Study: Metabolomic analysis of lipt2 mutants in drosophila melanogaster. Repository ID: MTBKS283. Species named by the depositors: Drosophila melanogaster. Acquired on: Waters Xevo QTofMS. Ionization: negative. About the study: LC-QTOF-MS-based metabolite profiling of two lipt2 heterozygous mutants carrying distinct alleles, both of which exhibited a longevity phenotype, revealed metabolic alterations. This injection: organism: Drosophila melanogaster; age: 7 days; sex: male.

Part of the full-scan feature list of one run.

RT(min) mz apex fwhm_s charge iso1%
18.75 242.970 1.0e1 7 - -
18.76 142.020 6.1e0 4 - -
18.77 60.022 4.1e0 4 - -
18.78 182.971 5.1e0 6 - -
18.84 209.009 2.0e0 6 - -
18.88 60.016 5.1e0 6 - -
18.88 184.970 3.0e0 6 - -
18.92 218.011 8.8e0 18 - -
18.93 158.997 7.1e0 6 - -
18.99 155.001 3.0e0 6 - -
19.07 142.975 1.6e1 4 - -
19.09 60.018 6.1e0 5 - -
19.11 242.970 1.0e1 7 - -
19.14 89.024 4.1e0 10 - -
19.24 242.964 1.3e1 6 - -
19.39 158.989 7.1e0 6 - -
19.44 240.972 1.5e1 4 - -
19.44 242.971 7.1e0 6 - -
19.45 111.032 2.0e0 6 - -
19.46 142.019 1.3e1 5 - -
19.46 203.991 3.0e0 5 - -
19.47 60.013 5.1e0 15 - -
19.48 188.974 9.1e0 10 - -
19.54 142.023 8.1e0 5 - -
19.55 128.959 1.1e1 6 - -
19.56 118.918 1.5e1 13 - -
19.56 284.987 4.1e0 7 - -
19.56 116.975 4.1e0 7 - -
19.67 219.014 5.5e0 6 - -
19.67 231.971 2.0e0 4 - -
19.68 188.966 8.1e0 6 - -
19.70 242.970 1.2e1 9 - -
19.80 60.013 4.4e0 4 - -
19.82 244.970 7.1e0 6 - -
19.89 142.021 8.5e0 10 - -
19.90 118.919 1.5e1 6 - -
19.91 240.969 1.6e1 5 - -
